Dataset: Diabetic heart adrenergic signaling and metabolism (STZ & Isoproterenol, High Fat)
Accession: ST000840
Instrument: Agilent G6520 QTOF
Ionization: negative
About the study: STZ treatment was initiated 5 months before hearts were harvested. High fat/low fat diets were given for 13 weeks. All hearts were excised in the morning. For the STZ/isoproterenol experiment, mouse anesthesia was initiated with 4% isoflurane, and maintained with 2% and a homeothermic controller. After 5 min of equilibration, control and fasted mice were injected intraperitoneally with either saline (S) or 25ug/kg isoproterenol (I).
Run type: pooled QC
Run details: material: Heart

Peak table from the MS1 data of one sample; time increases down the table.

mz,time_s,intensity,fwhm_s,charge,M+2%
171.097,124,8.5e2,20,-,-
311.227,125,4.4e3,15,-,-
168.059,125,2.0e3,22,-,-
407.143,125,1.7e3,9,-,-
660.244,125,1.7e3,25,-,-
149.052,125,1.5e3,15,-,-
85.025,125,1.2e3,16,-,-
319.124,125,9.8e2,5,-,-
223.157,125,9.7e2,12,-,-
163.055,126,2.6e3,20,-,-
287.151,126,2.6e3,23,-,-
225.172,126,1.7e3,8,-,-
465.295,126,1.4e3,7,-,-
306.240,126,1.0e3,12,-,-
599.216,127,3.1e3,10,1,34
211.072,127,2.5e3,13,-,-
403.290,127,1.8e3,10,-,-
134.041,127,1.7e3,19,-,-
617.465,127,1.2e3,9,-,-
343.303,127,9.6e2,9,-,-
693.949,127,9.1e2,17,-,-
285.089,128,3.7e3,11,-,-
311.279,128,3.6e3,10,-,-
646.592,128,2.4e3,11,1,-
473.364,128,2.4e3,14,-,-
91.018,128,2.3e3,11,-,-
624.540,128,2.3e3,16,-,-
648.608,128,2.3e3,11,-,-
241.060,128,2.2e3,7,-,-
644.574,128,2.2e3,13,-,-
634.593,128,2.2e3,12,1,-
643.553,128,1.9e3,12,-,-
213.116,128,1.8e3,5,-,-
479.170,128,1.8e3,8,-,-
112.045,128,1.4e3,25,-,-
372.053,128,1.4e3,10,-,-
308.270,128,1.4e3,7,-,-
715.563,128,1.3e3,11,-,-
551.319,129,4.7e3,15,-,-
149.002,129,4.4e3,12,-,-
371.054,129,4.3e3,10,-,-
702.537,129,3.8e3,6,-,-
537.359,129,2.9e3,5,-,-
263.107,129,2.1e3,14,-,-
359.103,129,1.9e3,9,-,-
708.620,129,1.8e3,7,-,-
694.612,129,1.8e3,8,-,-
446.354,129,1.4e3,5,-,-
695.490,129,1.3e3,17,-,-
697.493,129,9.8e2,5,-,-
404.293,129,9.5e2,8,-,-
676.530,129,8.2e2,11,-,-
558.313,130,3.8e3,4,-,-
850.477,130,3.1e3,8,1,-
222.089,130,3.1e3,20,-,-
726.525,130,2.9e3,12,-,-
774.525,130,1.6e3,9,-,-
593.334,130,1.6e3,9,-,-
700.531,130,1.5e3,17,-,-
750.525,130,1.5e3,10,-,-
778.551,130,1.4e3,9,-,-
847.590,131,4.4e3,7,-,-
277.049,131,4.0e3,14,-,-
820.543,131,3.5e3,13,-,-
698.496,131,3.5e3,11,1,-
760.509,131,3.5e3,13,1,33
449.160,131,3.4e3,29,1,-
748.506,131,3.1e3,14,-,-
835.614,131,3.0e3,8,-,-
753.523,131,2.5e3,6,1,-
844.544,131,2.2e3,12,-,-
724.507,131,2.1e3,23,1,-
816.531,131,2.0e3,18,1,-
850.623,131,1.9e3,10,-,-
834.559,131,1.8e3,12,-,-
1009.719,131,1.8e3,11,1,-
837.613,131,1.7e3,12,-,-
302.054,131,1.5e3,16,-,-
438.234,131,1.5e3,6,-,-
780.540,131,1.4e3,13,1,-
804.554,131,1.4e3,10,-,-
779.539,131,1.2e3,12,-,-
937.976,131,1.1e3,17,-,-
1035.731,131,1.1e3,13,1,-
1007.702,131,8.6e2,10,-,-
899.583,131,8.5e2,11,-,-
828.559,131,8.2e2,5,-,-
365.234,132,3.3e3,13,1,-
587.308,132,3.0e3,8,-,-
419.279,132,2.9e3,10,1,-
603.487,132,2.8e3,7,-,-
421.286,132,2.4e3,13,-,-
669.548,132,2.4e3,15,-,-
1011.731,132,2.1e3,8,-,-
589.303,132,2.0e3,12,1,-
447.310,132,1.8e3,10,1,44
674.562,132,1.7e3,13,-,-
1037.749,132,1.5e3,7,1,-
708.519,132,1.2e3,11,-,-
514.320,132,1.2e3,6,-,-
